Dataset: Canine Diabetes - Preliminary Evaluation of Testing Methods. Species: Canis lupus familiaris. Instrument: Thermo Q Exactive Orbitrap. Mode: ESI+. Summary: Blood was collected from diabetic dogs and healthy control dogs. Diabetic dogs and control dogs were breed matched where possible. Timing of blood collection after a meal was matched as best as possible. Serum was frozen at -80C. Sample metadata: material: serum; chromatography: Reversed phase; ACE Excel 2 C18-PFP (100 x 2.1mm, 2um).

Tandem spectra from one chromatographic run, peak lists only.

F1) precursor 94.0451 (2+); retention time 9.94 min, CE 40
[71.029, 100];[80.034, 56];[59.521, 18];[71.530, 15];[68.527, 13];[82.537, 9];
[72.028, 7];[80.535, 6];[100.024, 4];[81.033, 4]

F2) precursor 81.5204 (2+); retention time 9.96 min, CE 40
[56.965, 100];[92.084, 20];[67.510, 17];[91.729, 15];[71.308, 14];[51.558, 14];
[131.286, 14]

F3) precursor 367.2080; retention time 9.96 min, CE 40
[367.210, 100];[57.073, 84];[290.136, 78];[282.097, 73];[143.925, 71];[308.750, 71]

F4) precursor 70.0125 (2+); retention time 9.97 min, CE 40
[53.617, 100];[103.045, 87];[56.082, 86];[110.097, 85];[84.695, 82]

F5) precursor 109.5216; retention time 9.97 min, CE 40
[87.004, 100];[96.009, 28];[86.007, 6];[72.937, 6];[77.998, 4];[90.948, 3]

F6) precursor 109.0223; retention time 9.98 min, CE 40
[87.004, 100];[96.009, 24];[86.007, 9];[77.998, 4];[72.937, 4];[74.998, 3];
[90.948, 3]

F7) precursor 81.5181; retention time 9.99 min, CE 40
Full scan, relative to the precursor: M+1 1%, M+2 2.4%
[56.965, 100];[54.034, 76];[76.515, 48];[67.510, 35]

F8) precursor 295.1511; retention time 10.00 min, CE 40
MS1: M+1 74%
[282.138, 100];[126.373, 99];[83.651, 98];[93.903, 88]

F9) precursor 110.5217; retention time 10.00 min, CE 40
[87.004, 100];[96.010, 31];[97.010, 15];[72.937, 12];[88.005, 8];[56.965, 3]

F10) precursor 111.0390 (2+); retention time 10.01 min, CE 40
[87.004, 100];[113.964, 32];[96.009, 30];[97.010, 24];[88.004, 20];[131.974, 18];
[76.515, 17];[98.007, 11];[85.520, 7];[87.505, 6]

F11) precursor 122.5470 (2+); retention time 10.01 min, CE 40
[88.023, 100];[79.018, 94];[56.965, 90];[67.510, 45];[76.515, 41];[58.505, 11];
[70.013, 10];[97.029, 8];[99.531, 6];[90.526, 5]

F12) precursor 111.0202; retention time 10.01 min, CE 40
[87.004, 100];[97.009, 33];[96.009, 30];[88.004, 21];[56.965, 7];[72.937, 6]

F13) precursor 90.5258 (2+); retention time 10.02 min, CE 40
[56.965, 100];[76.515, 51];[67.510, 13];[83.717, 12];[178.571, 11];[160.149, 11];
[103.132, 11];[85.643, 11];[78.258, 11]

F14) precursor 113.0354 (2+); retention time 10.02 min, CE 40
[98.007, 100];[89.002, 69];[99.006, 37];[117.959, 28];[91.001, 23];[90.001, 13];
[68.049, 8];[78.512, 8];[100.510, 8];[100.006, 7]

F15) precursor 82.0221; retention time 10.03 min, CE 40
[56.965, 100];[56.050, 40];[54.034, 24]

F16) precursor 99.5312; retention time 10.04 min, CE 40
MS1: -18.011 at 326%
[83.013, 100];[56.965, 99];[57.977, 57]

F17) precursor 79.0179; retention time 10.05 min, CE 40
[60.045, 100];[52.019, 99];[56.965, 31]

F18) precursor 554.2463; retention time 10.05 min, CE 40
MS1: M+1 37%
[554.240, 100];[536.229, 11];[434.020, 10];[493.062, 9];[330.364, 8];[133.013, 8];
[75.020, 8]

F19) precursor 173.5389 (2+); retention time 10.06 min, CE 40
[122.019, 100];[150.014, 77];[90.903, 38];[99.003, 38];[149.940, 17];[129.020, 12];
[56.965, 10];[148.977, 9];[59.034, 8];[211.948, 8]

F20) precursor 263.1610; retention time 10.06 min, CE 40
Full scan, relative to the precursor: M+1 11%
[263.161, 100];[57.261, 5];[128.380, 5];[90.223, 5]

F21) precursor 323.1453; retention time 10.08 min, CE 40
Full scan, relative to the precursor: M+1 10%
[193.811, 100];[152.631, 82];[75.063, 77];[53.465, 76];[53.072, 75];[146.590, 74];
[57.213, 72];[94.362, 71];[104.252, 70];[164.578, 70]

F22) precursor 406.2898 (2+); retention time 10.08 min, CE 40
[89.060, 100];[59.050, 80];[73.985, 55];[385.887, 55];[67.638, 54];[325.041, 51];
[192.125, 49];[360.514, 49];[89.533, 47];[130.829, 46]

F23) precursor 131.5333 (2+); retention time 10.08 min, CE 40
[97.010, 100];[87.004, 56];[88.004, 54];[98.007, 28];[76.515, 25];[85.521, 22];
[99.512, 21];[115.964, 17];[133.974, 17];[106.015, 15]

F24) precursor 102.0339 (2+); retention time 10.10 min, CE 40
[56.965, 100];[76.515, 45];[67.510, 41];[88.023, 36];[60.045, 36];[79.018, 24];
[61.040, 10];[58.505, 9];[59.061, 5];[85.521, 3]

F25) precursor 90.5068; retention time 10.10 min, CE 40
[56.965, 100];[76.515, 70];[67.510, 25];[80.134, 13];[55.171, 12];[85.520, 12];
[55.051, 11]

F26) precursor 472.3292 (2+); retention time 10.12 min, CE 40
[89.060, 100];[492.906, 65];[322.480, 62];[72.768, 59];[548.426, 58];[401.464, 56];
[312.915, 55];[281.746, 53];[634.293, 52];[241.627, 47]

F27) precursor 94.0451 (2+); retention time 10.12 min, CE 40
[71.029, 100];[80.034, 52];[59.521, 16];[68.527, 13];[71.530, 12];[82.537, 9];
[80.535, 6];[72.028, 6];[100.024, 4];[118.035, 3]

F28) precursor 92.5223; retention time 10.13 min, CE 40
[78.735, 100];[78.511, 89];[82.792, 87];[52.744, 80]

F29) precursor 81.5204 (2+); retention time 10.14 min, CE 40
[56.965, 100];[76.515, 68];[54.034, 59];[96.084, 52];[67.510, 50];[116.524, 41];
[160.687, 40];[74.761, 40];[72.800, 39];[74.696, 39]

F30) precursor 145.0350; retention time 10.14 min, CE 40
[121.966, 100];[122.019, 77];[62.929, 67];[97.008, 24];[90.020, 16];[84.960, 13];
[81.014, 9];[60.958, 4];[56.965, 4];[102.970, 4]

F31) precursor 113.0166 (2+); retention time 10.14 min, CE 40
[98.007, 100];[89.002, 88];[99.006, 48];[117.960, 34];[91.001, 32];[90.001, 31];
[135.970, 21];[100.006, 11];[68.049, 10];[118.968, 10]

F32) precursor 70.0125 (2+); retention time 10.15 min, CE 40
[78.571, 100];[126.673, 97];[83.604, 87];[55.884, 85]

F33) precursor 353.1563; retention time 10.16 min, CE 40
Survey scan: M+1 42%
[287.448, 100];[175.435, 100];[199.455, 94];[73.228, 89];[81.718, 85];[61.687, 83]

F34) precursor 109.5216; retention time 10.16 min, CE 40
[87.004, 100];[96.009, 25];[72.937, 6];[86.006, 5];[77.999, 5];[90.948, 4]

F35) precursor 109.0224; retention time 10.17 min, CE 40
[87.004, 100];[96.009, 26];[86.007, 10];[74.998, 4];[72.937, 4];[77.999, 3];
[90.948, 3]

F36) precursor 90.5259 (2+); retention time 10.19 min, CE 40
[56.965, 100];[76.515, 39];[67.510, 30];[97.942, 20];[174.683, 18];[64.899, 16];
[112.519, 15];[62.314, 15];[71.053, 14]

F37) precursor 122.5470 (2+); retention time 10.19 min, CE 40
[88.023, 100];[56.965, 92];[79.018, 91];[67.510, 43];[76.515, 38];[58.505, 11];
[70.013, 10];[97.029, 8];[99.531, 6];[90.526, 5]

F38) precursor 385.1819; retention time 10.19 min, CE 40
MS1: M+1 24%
[236.913, 100];[237.051, 95];[141.108, 83];[80.961, 81]

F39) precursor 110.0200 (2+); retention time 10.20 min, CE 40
[87.004, 100];[96.009, 30];[113.963, 29];[131.974, 20];[98.512, 8];[87.506, 6];
[77.999, 5];[72.937, 5];[97.010, 5];[86.506, 5]

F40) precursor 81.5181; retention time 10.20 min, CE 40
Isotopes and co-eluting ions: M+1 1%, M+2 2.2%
[56.965, 100];[67.510, 58];[54.034, 32];[76.515, 23];[76.359, 17];[70.718, 16];
[77.320, 15];[71.362, 15];[72.686, 14]

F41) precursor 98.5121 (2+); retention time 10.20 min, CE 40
[57.045, 100];[56.965, 77];[87.004, 66];[57.053, 24];[131.974, 18];[56.050, 17];
[72.045, 16];[58.029, 15];[113.964, 13];[77.614, 13]

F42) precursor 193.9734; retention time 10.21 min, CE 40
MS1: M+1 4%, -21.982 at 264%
[135.044, 100];[107.049, 17];[71.940, 17];[54.050, 11]

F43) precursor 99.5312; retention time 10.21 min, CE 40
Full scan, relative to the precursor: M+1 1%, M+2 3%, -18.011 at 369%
[83.013, 100];[72.045, 57];[71.934, 48];[68.043, 45]

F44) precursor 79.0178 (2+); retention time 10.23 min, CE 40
[60.045, 100];[52.019, 50];[88.084, 25];[143.949, 25];[101.482, 24];[65.304, 24];
[63.016, 23];[108.202, 23]

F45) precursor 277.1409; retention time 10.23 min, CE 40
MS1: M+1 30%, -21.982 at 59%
[277.140, 100];[171.946, 86];[194.831, 83];[164.273, 79];[75.299, 74];[57.436, 68]

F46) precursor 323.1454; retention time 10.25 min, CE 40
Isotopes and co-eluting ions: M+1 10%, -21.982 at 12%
[180.764, 100];[56.689, 76];[106.447, 75]

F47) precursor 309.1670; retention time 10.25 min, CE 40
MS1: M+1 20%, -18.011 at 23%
[216.347, 100];[58.354, 98];[171.689, 91];[81.123, 87];[85.029, 86];[50.736, 77]

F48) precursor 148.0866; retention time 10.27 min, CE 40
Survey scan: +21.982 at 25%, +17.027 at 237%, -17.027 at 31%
[123.964, 100];[64.927, 63];[124.015, 28];[148.087, 22];[73.065, 16];[110.905, 11]

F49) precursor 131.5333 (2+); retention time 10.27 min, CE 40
[97.010, 100];[88.004, 50];[87.004, 45];[98.007, 24];[76.515, 23];[99.512, 21];
[85.521, 20];[115.964, 15];[88.023, 15];[133.975, 14]

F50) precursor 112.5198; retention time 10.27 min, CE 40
[98.007, 100];[89.002, 63];[107.012, 18];[77.013, 18];[99.006, 10];[56.965, 7];
[97.010, 6];[90.001, 6];[86.018, 6];[88.004, 4]

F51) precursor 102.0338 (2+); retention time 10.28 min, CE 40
[56.965, 100];[76.515, 56];[67.510, 45];[60.045, 44];[88.023, 37];[79.018, 28];
[59.061, 12];[61.040, 9];[85.521, 8];[58.505, 7]

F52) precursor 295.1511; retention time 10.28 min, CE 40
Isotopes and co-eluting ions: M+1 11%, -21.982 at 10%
[224.110, 100];[50.448, 89];[199.412, 89];[51.698, 85];[50.851, 83];[77.009, 83];
[182.484, 79];[59.205, 75];[54.276, 71]

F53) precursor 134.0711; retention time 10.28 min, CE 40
[99.006, 100];[90.001, 97];[134.072, 67];[98.007, 54];[119.957, 25];[99.025, 15];
[80.034, 15];[91.001, 14];[100.006, 13];[79.943, 11]

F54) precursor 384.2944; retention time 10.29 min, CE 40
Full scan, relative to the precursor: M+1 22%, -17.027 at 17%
[89.060, 100];[57.070, 64];[127.965, 52];[120.120, 46];[210.067, 43];[150.891, 43]

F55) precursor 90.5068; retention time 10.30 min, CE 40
[56.965, 100];[67.510, 35];[76.515, 19];[83.360, 11];[81.735, 11];[88.023, 11];
[54.197, 10];[54.347, 10];[63.683, 10]

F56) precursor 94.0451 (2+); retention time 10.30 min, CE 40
[71.029, 100];[80.034, 51];[59.521, 20];[68.527, 15];[71.530, 12];[82.537, 9];
[80.535, 8];[72.028, 7];[81.033, 4];[100.024, 4]

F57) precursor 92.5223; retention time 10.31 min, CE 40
[50.950, 100];[88.099, 99];[50.902, 88]

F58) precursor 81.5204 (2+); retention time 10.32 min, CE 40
[56.965, 100];[76.515, 58];[104.803, 52];[54.034, 52];[55.465, 44];[119.093, 41];
[66.417, 41]

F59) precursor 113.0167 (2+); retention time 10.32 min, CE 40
[98.007, 100];[89.002, 58];[99.006, 31];[91.001, 25];[117.959, 25];[90.001, 21];
[135.970, 18];[98.508, 10];[67.055, 9];[72.937, 9]

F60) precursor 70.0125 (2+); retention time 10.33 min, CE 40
[137.014, 100]

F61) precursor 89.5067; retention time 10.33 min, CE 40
[56.965, 100];[72.081, 51];[72.045, 21];[55.055, 12]

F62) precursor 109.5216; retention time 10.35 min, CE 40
[87.004, 100];[96.009, 27];[72.937, 6];[86.006, 5];[77.999, 4];[90.948, 4]

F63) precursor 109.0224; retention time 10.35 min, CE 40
[87.004, 100];[96.009, 24];[86.006, 10];[77.998, 5];[72.937, 5];[90.948, 3];
[74.998, 3]

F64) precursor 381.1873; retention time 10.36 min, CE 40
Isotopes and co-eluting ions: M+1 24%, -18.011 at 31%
[116.932, 100];[52.827, 96];[166.339, 95];[66.484, 94];[78.419, 93];[79.500, 89]

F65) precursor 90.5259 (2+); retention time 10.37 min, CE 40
[56.965, 100];[76.515, 44];[175.046, 26];[52.076, 26];[58.638, 24];[115.973, 24];
[80.074, 23];[145.620, 22];[57.201, 22];[73.166, 22]

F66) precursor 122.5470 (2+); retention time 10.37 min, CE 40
[88.023, 100];[79.018, 87];[56.965, 84];[67.510, 40];[76.515, 38];[58.505, 11];
[97.029, 9];[70.013, 8];[99.531, 7];[90.526, 5]

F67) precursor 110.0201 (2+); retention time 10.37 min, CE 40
[87.004, 100];[113.964, 30];[96.009, 29];[131.974, 21];[86.506, 7];[97.009, 7];
[98.512, 7];[72.937, 6];[87.505, 5];[77.999, 4]

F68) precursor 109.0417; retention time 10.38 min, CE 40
[87.004, 100];[96.009, 27];[86.006, 13];[74.998, 6];[72.937, 5];[77.999, 4]

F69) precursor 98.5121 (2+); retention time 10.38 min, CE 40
[57.045, 100];[56.965, 74];[87.004, 33];[72.045, 33];[57.053, 29];[86.789, 18];
[56.050, 17];[147.011, 17];[113.964, 16];[90.022, 15]

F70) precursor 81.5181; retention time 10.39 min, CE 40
[56.965, 100];[54.034, 44];[76.515, 23];[54.297, 22];[63.097, 20]

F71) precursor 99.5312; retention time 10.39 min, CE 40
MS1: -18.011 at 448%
[56.965, 100];[72.044, 87]

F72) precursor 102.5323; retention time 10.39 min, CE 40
[56.965, 100];[88.023, 29];[79.018, 26];[61.040, 10];[97.029, 5]

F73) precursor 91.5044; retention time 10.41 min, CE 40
[56.965, 100];[84.253, 44];[75.647, 42]

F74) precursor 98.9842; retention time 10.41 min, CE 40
[98.984, 100];[56.965, 10];[57.045, 10];[77.108, 8];[80.904, 6]

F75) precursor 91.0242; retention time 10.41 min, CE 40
[56.965, 100];[67.510, 74];[76.515, 33];[81.393, 16];[70.902, 14];[69.259, 14];
[59.580, 13];[58.201, 13];[64.267, 13]

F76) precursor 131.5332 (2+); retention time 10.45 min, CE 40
[97.010, 100];[88.004, 54];[87.004, 40];[98.007, 23];[99.512, 19];[76.515, 17];
[115.964, 16];[133.974, 16];[85.521, 15];[106.015, 12]

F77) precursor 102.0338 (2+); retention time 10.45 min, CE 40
[56.965, 100];[60.045, 52];[76.515, 51];[88.023, 42];[67.510, 42];[79.018, 27];
[58.505, 15];[61.040, 11];[59.061, 9];[85.521, 4]

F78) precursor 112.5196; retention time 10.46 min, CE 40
[98.007, 100];[89.002, 47];[86.018, 15];[99.006, 8];[77.013, 7];[107.012, 5];
[56.965, 5];[51.045, 4]

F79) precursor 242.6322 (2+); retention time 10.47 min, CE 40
[56.965, 100];[231.125, 94];[149.012, 88];[222.119, 75];[185.101, 34];[167.023, 33];
[231.627, 22];[239.095, 21];[95.085, 20];[131.002, 20]

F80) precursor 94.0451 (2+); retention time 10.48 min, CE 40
[71.029, 100];[80.034, 50];[59.521, 19];[71.530, 16];[68.527, 13];[82.537, 12];
[72.028, 8];[80.535, 8];[100.024, 4];[118.035, 4]

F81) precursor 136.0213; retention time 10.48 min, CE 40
[136.022, 100];[71.029, 8]

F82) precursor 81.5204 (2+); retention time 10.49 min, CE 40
[54.034, 100];[56.965, 94];[92.076, 44];[77.880, 43];[100.352, 40];[68.753, 40];
[59.599, 39]

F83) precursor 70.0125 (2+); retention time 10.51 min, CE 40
[101.929, 100]

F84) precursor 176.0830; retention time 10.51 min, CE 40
[84.960, 100];[162.857, 63];[148.022, 61];[72.937, 60]

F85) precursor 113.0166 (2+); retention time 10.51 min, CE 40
[98.007, 100];[89.002, 59];[99.006, 31];[90.001, 29];[117.959, 26];[135.970, 20];
[91.001, 17];[118.967, 10];[137.968, 7];[95.060, 6]

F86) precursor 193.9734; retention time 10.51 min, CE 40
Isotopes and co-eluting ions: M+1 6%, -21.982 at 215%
[135.044, 100];[107.049, 23];[132.029, 12]

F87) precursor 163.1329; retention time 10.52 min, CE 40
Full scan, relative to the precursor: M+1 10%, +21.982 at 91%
[140.029, 100];[116.966, 100];[139.982, 85];[118.035, 73];[149.815, 49]

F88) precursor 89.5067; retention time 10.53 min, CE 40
[56.965, 100];[72.081, 62];[72.044, 36];[55.055, 31]

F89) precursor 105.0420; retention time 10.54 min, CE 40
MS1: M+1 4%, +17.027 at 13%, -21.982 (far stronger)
[60.958, 100];[105.045, 92];[64.016, 62];[90.020, 22];[58.065, 18];[51.018, 9]

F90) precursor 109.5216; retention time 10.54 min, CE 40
[87.004, 100];[96.009, 29];[72.937, 6];[86.007, 5];[77.999, 4]

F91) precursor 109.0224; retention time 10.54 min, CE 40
[87.004, 100];[96.009, 26];[86.006, 11];[77.999, 6];[72.937, 5];[74.998, 5];
[90.948, 4];[84.003, 4]

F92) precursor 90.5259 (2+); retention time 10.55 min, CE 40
[56.965, 100];[76.515, 43];[67.510, 38];[66.469, 24];[68.455, 20];[62.966, 20];
[71.028, 18];[108.554, 17]

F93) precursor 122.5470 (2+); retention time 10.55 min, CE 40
[88.023, 100];[79.018, 94];[56.965, 85];[67.510, 43];[76.515, 37];[58.505, 13];
[70.013, 9];[97.029, 8];[90.526, 6];[85.521, 5]

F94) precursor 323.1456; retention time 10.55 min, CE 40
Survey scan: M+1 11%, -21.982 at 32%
[300.149, 100];[125.634, 96];[287.555, 92];[141.099, 91];[133.401, 85];[68.527, 84];
[164.566, 84];[147.167, 84];[51.267, 81];[117.282, 79]

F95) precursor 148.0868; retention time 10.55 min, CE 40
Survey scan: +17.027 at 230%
[123.965, 100];[64.927, 66];[148.087, 59];[124.015, 27];[59.050, 13];[61.994, 13]

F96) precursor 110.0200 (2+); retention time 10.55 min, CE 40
[87.004, 100];[113.963, 31];[96.009, 30];[131.974, 20];[97.010, 10];[86.506, 9];
[88.004, 6];[72.937, 5];[98.512, 5];[77.999, 4]

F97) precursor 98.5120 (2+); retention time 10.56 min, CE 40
[57.045, 100];[56.965, 78];[72.044, 55];[57.053, 24];[71.050, 18];[56.050, 18];
[76.738, 15];[83.495, 14];[62.302, 12];[108.449, 12]

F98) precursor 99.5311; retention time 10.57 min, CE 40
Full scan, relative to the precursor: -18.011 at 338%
[56.965, 100];[72.045, 93];[83.013, 84];[58.029, 76]

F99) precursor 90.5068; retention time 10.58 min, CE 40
[56.965, 100];[76.515, 44];[67.510, 26];[68.892, 9]

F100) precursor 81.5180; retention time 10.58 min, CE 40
[56.965, 100];[54.034, 80];[76.515, 34];[67.510, 23];[54.199, 17];[72.823, 16];
[67.558, 14];[63.397, 13];[65.183, 13]
